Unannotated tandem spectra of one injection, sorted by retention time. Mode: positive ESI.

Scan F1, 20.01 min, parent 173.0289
LARGE, above 25% of base peak	159.0134 173.0291
MEDIUM, 5-25%	116.9664 130.9820 144.9977 156.9977
SMALL, below 5%	155.0705

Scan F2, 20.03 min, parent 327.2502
LARGE, above 25% of base peak	327.2506
MEDIUM, 5-25%	178.9457
SMALL, below 5%	89.0597 90.9767

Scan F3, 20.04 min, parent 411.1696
LARGE, above 25% of base peak	343.1319
MEDIUM, 5-25%	178.9462 194.9201 343.2224 411.1714
SMALL, below 5%	68.9511 80.9479 90.9768 95.0858 99.9826 114.8977 154.8226 159.0194 234.2001 272.0100 318.0141 335.9606 399.3095

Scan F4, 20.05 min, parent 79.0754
LARGE, above 25% of base peak	61.0109 63.9979
MEDIUM, 5-25%	62.0187
SMALL, below 5%	62.9901

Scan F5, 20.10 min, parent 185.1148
LARGE, above 25% of base peak	185.1153
MEDIUM, 5-25%	129.0189 139.0424 143.0857 157.1015
SMALL, below 5%	57.9166 60.9099 79.0947 93.9497 101.9980 127.9040 145.0111 146.9532

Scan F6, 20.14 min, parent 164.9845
LARGE, above 25% of base peak	119.0191 133.0347 137.0297
MEDIUM, 5-25%	62.9819 86.9928 101.0085 104.9635 105.0034 151.0455
SMALL, below 5%	68.9823 109.1011 118.9624 118.9794 122.9741 123.0140 136.9899 147.0805 150.9688

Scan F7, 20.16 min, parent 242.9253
LARGE, above 25% of base peak	180.0633
MEDIUM, 5-25%	105.0336 106.9508 197.0899 209.1019
SMALL, below 5%	78.8695 79.0804 85.9121 90.8792 184.8897 193.9889

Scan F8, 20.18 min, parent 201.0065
LARGE, above 25% of base peak	64.9775 80.9369 137.8941 155.0846 186.9300

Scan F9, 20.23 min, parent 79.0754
LARGE, above 25% of base peak	61.0108 63.9979
MEDIUM, 5-25%	62.0187
SMALL, below 5%	62.9901

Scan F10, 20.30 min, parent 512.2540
LARGE, above 25% of base peak	89.0599 133.0861 301.1122
MEDIUM, 5-25%	217.0183 345.1385
SMALL, below 5%	57.0702 177.1125 389.1646 512.2488

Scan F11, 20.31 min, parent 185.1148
LARGE, above 25% of base peak	185.1151
MEDIUM, 5-25%	129.0187 139.0423 143.0860 157.1016
SMALL, below 5%	69.9474 142.9518

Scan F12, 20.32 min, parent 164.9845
LARGE, above 25% of base peak	119.0191 133.0348 137.0297
MEDIUM, 5-25%	86.9929 101.0085 104.9637 105.0035 151.0451
SMALL, below 5%	62.9819 68.9824 94.0848 118.9795 119.0859 122.9743 123.0140 123.0806 132.9587 132.9781 136.9901 137.0965 146.0301 150.9690

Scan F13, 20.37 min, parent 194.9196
LARGE, above 25% of base peak	194.9200
MEDIUM, 5-25%	135.0806 138.0664 163.0391 164.9093 166.9855 181.0712
SMALL, below 5%	89.9645 107.9383 125.0303 136.1442 163.0609

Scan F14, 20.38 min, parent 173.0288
LARGE, above 25% of base peak	159.0134 173.0291
MEDIUM, 5-25%	130.9820 144.9977 156.9978
SMALL, below 5%	116.9664

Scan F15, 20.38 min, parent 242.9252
LARGE, above 25% of base peak	106.9509 180.0633 197.0896
MEDIUM, 5-25%	105.0337 114.9393 199.9772 207.1861 208.0552 215.1078
SMALL, below 5%	95.0858 135.8946

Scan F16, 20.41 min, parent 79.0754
LARGE, above 25% of base peak	61.0109 63.9979
MEDIUM, 5-25%	62.0187
SMALL, below 5%	62.9901

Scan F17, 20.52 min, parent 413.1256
LARGE, above 25% of base peak	413.1263
MEDIUM, 5-25%	189.0163 301.1412
SMALL, below 5%	53.0640 57.0701 111.1415 165.8182 171.0056 224.8567 338.8852 345.2371 371.4283

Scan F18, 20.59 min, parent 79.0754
LARGE, above 25% of base peak	61.0108 63.9979
MEDIUM, 5-25%	62.0187
SMALL, below 5%	62.9901

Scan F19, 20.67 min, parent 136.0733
LARGE, above 25% of base peak	136.0759
MEDIUM, 5-25%	70.0045

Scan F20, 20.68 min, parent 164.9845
LARGE, above 25% of base peak	119.0191 133.0347 137.0297
MEDIUM, 5-25%	86.9929 101.0085 104.9636 105.0034 122.9743 151.0454
SMALL, below 5%	62.9819 90.9480 118.9796 123.0142 136.9896 137.0966

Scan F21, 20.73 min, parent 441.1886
LARGE, above 25% of base peak	56.8898 90.9769 178.9461 194.9200 215.0684 236.9288 315.1570

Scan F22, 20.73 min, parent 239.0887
LARGE, above 25% of base peak	239.0894
MEDIUM, 5-25%	90.9767 170.9796
SMALL, below 5%	89.0598 135.8207 169.8370 189.9948

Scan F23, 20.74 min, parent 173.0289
LARGE, above 25% of base peak	159.0133 173.0291
MEDIUM, 5-25%	130.9820 144.9977 156.9978
SMALL, below 5%	116.9663

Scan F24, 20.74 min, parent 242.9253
LARGE, above 25% of base peak	180.0633 197.0898
MEDIUM, 5-25%	105.0337 106.9506 207.8911
SMALL, below 5%	58.8959 99.0094 107.0436 116.8390 144.9545 213.9758 229.1810

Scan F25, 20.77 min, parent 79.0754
LARGE, above 25% of base peak	61.0109 63.9979
MEDIUM, 5-25%	62.0187
SMALL, below 5%	62.9901

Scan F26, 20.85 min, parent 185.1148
LARGE, above 25% of base peak	185.1152
MEDIUM, 5-25%	139.0424 157.1016
SMALL, below 5%	131.8341

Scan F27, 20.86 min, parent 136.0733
LARGE, above 25% of base peak	136.0758
MEDIUM, 5-25%	94.1082

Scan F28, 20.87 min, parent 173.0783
LARGE, above 25% of base peak	159.0133 173.0786
MEDIUM, 5-25%	130.9820 144.9976 156.9978
SMALL, below 5%	116.9663 155.0705

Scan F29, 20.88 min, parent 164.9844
LARGE, above 25% of base peak	119.0191 133.0347 137.0297
MEDIUM, 5-25%	86.9930 101.0084 104.9635 105.0034 122.9741 151.0453
SMALL, below 5%	62.9820 68.9824 109.1013 118.9624 118.9797 123.0138 136.9897 137.0962 147.0804 164.9843

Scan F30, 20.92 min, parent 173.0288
LARGE, above 25% of base peak	159.0133 173.0290
MEDIUM, 5-25%	116.9663 130.9820 144.9976 156.9977

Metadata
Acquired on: Q Exactive HF
Study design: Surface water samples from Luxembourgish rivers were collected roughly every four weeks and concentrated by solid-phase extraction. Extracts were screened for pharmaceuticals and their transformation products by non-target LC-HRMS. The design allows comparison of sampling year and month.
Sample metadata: material: river surface water; method: LC-HRMS Q Exactive HF, positive mode; setting: river, Luxembourg monitoring; extract: solid-phase extraction (HLB disk), acetonitrile/water 10:90
Title: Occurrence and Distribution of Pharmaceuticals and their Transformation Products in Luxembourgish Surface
